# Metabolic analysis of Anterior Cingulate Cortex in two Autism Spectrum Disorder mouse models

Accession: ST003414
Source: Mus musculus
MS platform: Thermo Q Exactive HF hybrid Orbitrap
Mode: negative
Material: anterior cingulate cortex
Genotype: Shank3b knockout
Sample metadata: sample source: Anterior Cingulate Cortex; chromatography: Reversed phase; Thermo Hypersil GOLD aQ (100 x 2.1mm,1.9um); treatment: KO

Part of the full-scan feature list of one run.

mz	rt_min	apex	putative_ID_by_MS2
885.720	12.25	1.4e6
116.921	12.25	4.4e6
115.921	12.26	4.0e7
113.927	12.26	1.6e6
232.047	12.30	1.8e6
233.044	12.30	1.4e6
174.952	12.31	1.6e6
221.024	12.31	1.2e6
200.859	12.37	3.1e6
230.939	12.42	1.3e6
473.219	12.68	1.9e7
171.140	12.72	8.9e6
179.108	12.74	2.9e6
204.943	12.75	1.9e6
279.197	12.79	1.5e7
257.177	12.80	2.5e6
235.171	12.81	4.7e6
313.239	12.86	6.3e6	C18H33O4-
335.224	12.88	1.6e6
282.208	12.93	2.3e6
269.213	12.99	3.9e6
217.855	12.99	1.5e6
263.035	13.00	2.1e6
315.255	13.01	2.2e6
262.039	13.06	3.2e6
313.079	13.16	1.7e6
271.229	13.17	1.9e6
269.213	13.18	1.3e6
315.255	13.20	3.1e6
185.155	13.22	3.8e6
233.155	13.26	3.5e6
241.182	13.29	1.2e6	C14H25O3-
261.042	13.30	1.9e6
269.213	13.30	1.9e6	C16H29O3-
220.027	13.31	1.4e6
317.213	13.32	3.0e6
341.213	13.33	1.4e6	C22H29O3-
295.229	13.34	6.2e6
216.854	13.35	6.8e6
243.197	13.38	1.3e6
343.229	13.41	2.8e6
269.213	13.43	2.1e6
306.046	13.46	1.6e6
317.213	13.46	1.4e6
319.228	13.56	6.3e7	FA 20:4;O, C20H32O3 [M-H]-
301.218	13.56	1.6e6
363.236	13.56	1.2e6
271.229	13.57	1.6e6
250.146	13.58	1.2e7
295.229	13.60	5.3e6
269.213	13.60	3.3e6
134.895	13.60	3.2e6
265.149	13.61	5.2e7
365.074	13.61	5.8e6
356.281	13.61	2.9e6
297.154	13.62	1.3e7
397.079	13.62	1.6e6
199.171	13.63	8.4e7
249.187	13.63	2.1e6	C16H25O2-
243.197	13.63	1.8e6
297.244	13.67	1.1e7
271.229	13.71	2.0e6
160.936	13.72	8.0e6
343.229	13.73	1.5e6
165.041	13.76	1.4e6
269.213	13.77	6.4e6	C16H29O3-
317.213	13.82	2.9e6
319.229	13.84	3.5e6	FA 20:4;O, C20H32O3 [M-H]-
309.175	13.87	3.3e7
225.187	13.87	5.3e6
271.229	13.87	4.4e6
409.101	13.87	3.0e6
249.187	13.88	2.5e6
205.160	13.92	9.0e6
299.260	13.92	3.1e6
311.169	13.93	7.0e7
411.095	13.93	9.3e6
343.229	13.96	1.4e6
297.244	13.97	1.0e7	C18H33O3-
275.169	13.97	1.8e6
353.201	13.99	2.5e7
213.187	13.99	8.2e6
453.127	13.99	2.2e6
269.213	14.00	1.1e7	C16H29O3-
295.229	14.03	4.4e6
275.202	14.03	1.4e6
397.227	14.05	1.5e7
497.154	14.05	1.5e6
323.172	14.05	1.3e6
271.229	14.06	6.6e6	C16H31O3-
441.254	14.09	8.6e6
485.280	14.13	4.6e6
251.202	14.13	3.3e6
529.307	14.14	2.7e6	C24H49O10S-
160.936	14.16	7.3e6
573.333	14.16	1.5e6
385.308	14.19	5.1e6
325.185	14.20	9.1e7	C18H29O3S-
425.111	14.20	1.3e7
295.229	14.20	8.8e6
